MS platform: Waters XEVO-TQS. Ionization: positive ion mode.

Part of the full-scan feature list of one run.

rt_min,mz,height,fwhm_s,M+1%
8.92,330.662,2.1e7,68,-
8.92,331.302,2.0e7,69,-
8.92,172.954,1.4e7,47,-
8.92,568.121,1.3e7,5,-
8.92,567.929,1.3e7,5,-
8.92,173.018,1.3e7,57,-
8.94,462.577,1.8e7,68,-
8.94,361.641,1.6e7,81,-
8.94,407.597,1.5e7,30,-
8.94,567.994,1.4e7,5,-
8.96,386.795,1.3e8,86,-
8.96,386.859,1.3e8,90,-
8.96,386.923,1.3e8,96,-
8.96,386.667,1.3e8,79,-
8.96,386.603,1.3e8,73,-
8.96,386.539,1.0e8,67,-
8.96,388.203,6.4e7,64,-
8.96,387.691,6.3e7,69,-
8.96,388.139,6.3e7,68,-
8.96,358.377,4.2e7,81,-
8.96,386.475,4.1e7,57,-
8.96,360.681,3.7e7,79,-
8.96,358.313,3.6e7,83,-
8.96,359.977,2.9e7,74,-
8.96,359.849,2.8e7,80,-
8.96,359.209,2.7e7,74,-
8.96,361.833,1.8e7,78,-
8.97,358.761,5.6e7,79,-
8.97,358.697,5.3e7,85,-
8.97,358.505,4.8e7,82,-
8.97,359.081,4.3e7,79,-
8.97,360.361,4.2e7,78,-
8.97,360.553,3.9e7,81,-
8.97,360.425,3.9e7,86,-
8.97,360.617,3.8e7,80,-
8.97,360.745,3.8e7,78,-
8.97,360.233,3.8e7,77,-
8.97,360.489,3.8e7,85,-
8.97,360.809,3.8e7,81,-
8.97,360.937,3.6e7,80,-
8.97,361.001,3.3e7,76,-
8.97,359.145,3.3e7,79,-
8.97,360.169,3.1e7,77,-
8.97,361.065,2.9e7,84,-
8.97,359.721,2.7e7,77,-
8.97,359.657,2.6e7,76,-
8.97,388.651,2.2e7,67,-
8.97,361.193,1.9e7,76,-
8.97,359.401,1.7e7,71,-
8.99,405.484,1.3e8,103,-
8.99,405.676,1.3e8,78,-
8.99,406.125,1.3e8,69,-
8.99,406.060,1.3e8,70,-
8.99,405.805,1.3e8,66,-
8.99,405.740,1.3e8,72,-
8.99,406.253,1.2e8,68,-
8.99,388.331,5.7e7,58,-
8.99,358.889,5.4e7,83,-
8.99,406.637,5.0e7,65,-
8.99,406.765,4.7e7,57,-
8.99,358.441,4.5e7,84,-
8.99,284.643,3.9e7,64,-
8.99,388.523,3.3e7,56,-
8.99,361.897,1.9e7,71,-
8.99,359.337,1.9e7,73,-
8.99,331.431,1.7e7,63,-
8.99,389.355,1.4e7,61,-
8.99,361.577,1.3e7,73,-
9.01,406.189,1.3e8,69,-
9.01,405.997,1.3e8,72,-
9.01,406.317,1.1e8,70,-
9.01,406.509,6.9e7,70,-
9.01,406.573,5.6e7,70,-
9.01,407.213,4.9e7,55,-
9.01,407.085,4.8e7,65,-
9.01,406.893,4.6e7,66,-
9.01,407.149,4.5e7,54,-
9.01,407.021,4.5e7,54,-
9.01,406.957,4.3e7,70,-
9.01,407.277,4.2e7,57,-
9.01,407.341,3.9e7,65,-
9.01,349.160,3.9e7,70,-
9.01,348.968,3.9e7,72,-
9.01,348.904,3.8e7,74,-
9.01,348.712,3.4e7,81,-
9.01,407.405,3.4e7,54,-
9.01,349.288,3.2e7,81,-
9.01,407.469,2.7e7,55,-
9.01,243.103,2.1e7,76,-
9.01,388.971,2.0e7,60,-
9.01,389.291,1.7e7,70,-
9.01,464.113,1.3e7,17,-
9.02,387.499,1.0e8,64,-
9.02,387.947,6.6e7,60,-
9.02,387.819,6.5e7,63,-
9.02,387.883,6.5e7,69,-
9.02,387.755,6.4e7,69,-
9.02,349.224,4.0e7,70,-
9.02,349.096,3.9e7,74,-
9.02,348.840,3.9e7,67,-
9.02,348.776,3.7e7,70,-
9.02,349.352,2.7e7,83,-
9.02,349.416,2.6e7,63,-
9.02,243.295,2.0e7,73,-
9.02,389.035,1.9e7,70,-
9.02,349.480,1.8e7,71,-
9.02,243.359,1.8e7,80,-
9.02,389.227,1.7e7,68,-
9.02,349.864,1.5e7,13,-
9.02,350.056,1.4e7,21,-
9.02,348.136,1.4e7,9,-
9.02,349.608,1.3e7,23,-
9.04,386.923,1.3e8,96,-
9.04,386.987,1.3e8,92,-
9.04,386.731,1.3e8,80,-
9.04,405.612,1.3e8,81,-
9.04,387.179,1.3e8,92,-
9.04,387.307,1.3e8,83,-
9.04,387.435,1.3e8,71,-
9.04,405.932,1.3e8,69,-
9.04,370.218,1.7e7,39,-
9.04,392.235,1.6e7,67,-
9.04,831.887,1.5e7,7,-
9.04,832.015,1.4e7,8,-
9.04,392.171,1.4e7,69,-
9.04,391.915,1.4e7,51,-
9.04,831.951,1.4e7,8,-
9.04,314.021,1.4e7,48,-
9.06,241.759,8.0e7,74,-
9.06,242.399,7.5e7,77,-
9.06,241.695,6.8e7,71,-
9.06,362.089,2.0e7,84,-
9.06,832.143,1.6e7,8,-
9.06,362.345,1.6e7,76,-
9.06,832.207,1.6e7,7,-
9.06,832.335,1.4e7,5,-
9.06,831.759,1.4e7,7,-
9.06,369.642,1.3e7,18,-
9.07,462.641,3.1e7,61,-
9.07,331.110,2.5e7,68,-
9.07,243.167,1.9e7,82,-
9.07,314.277,1.5e7,42,-
9.07,369.706,1.4e7,40,-
9.09,387.371,1.3e8,79,-
9.09,242.207,8.9e7,81,-
9.09,242.271,8.8e7,72,-
9.09,242.335,8.8e7,70,-
9.09,387.627,7.6e7,71,-
9.09,360.297,3.9e7,81,-
9.09,344.168,2.0e7,56,-
9.09,344.360,1.9e7,62,-
9.09,362.153,1.9e7,74,-
9.09,362.281,1.8e7,84,-
9.09,362.409,1.6e7,72,-
9.09,355.880,1.3e7,12,-
9.11,241.823,8.7e7,75,-
9.11,343.528,3.9e7,56,-
9.11,242.655,2.2e7,73,-
9.11,242.847,1.8e7,73,-
9.11,369.770,1.7e7,36,-
9.11,314.085,1.3e7,39,-
9.12,242.015,9.7e7,71,-
9.12,241.887,9.6e7,67,-
9.12,242.079,9.5e7,72,-
9.12,242.143,8.9e7,83,-
9.12,343.271,7.6e7,55,-
9.12,242.463,6.1e7,74,-
9.12,388.267,6.0e7,72,-
9.12,343.464,5.3e7,56,-
9.12,242.527,4.0e7,71,-
9.12,270.882,2.3e7,30,-
9.12,343.784,2.2e7,65,-
9.12,242.975,2.1e7,80,-
9.12,388.779,1.7e7,71,-
9.12,369.962,1.7e7,41,-
9.12,229.022,1.5e7,63,-
9.12,243.423,1.5e7,96,-
9.12,392.299,1.4e7,58,-
9.14,405.484,1.3e8,103,-
9.14,405.548,1.3e8,87,-
9.14,342.951,7.2e7,58,-
9.14,346.088,4.0e7,57,-
9.14,345.704,2.9e7,56,-
9.14,348.584,2.7e7,69,-
9.14,388.587,2.7e7,56,-
9.14,361.129,2.6e7,86,-
9.14,344.040,2.3e7,51,-
9.14,348.520,2.3e7,66,-
9.14,407.533,2.0e7,65,-
9.14,370.282,1.6e7,36,-
9.14,359.465,1.6e7,80,-
9.14,330.534,1.4e7,67,-
9.14,120.662,1.4e7,143,-
9.14,349.544,1.4e7,50,-
9.14,120.534,1.3e7,21,-
9.14,362.537,1.3e7,55,-
9.16,343.143,8.2e7,51,-
9.16,343.015,8.0e7,56,-
9.16,343.079,7.8e7,50,-
9.16,343.207,7.7e7,50,-
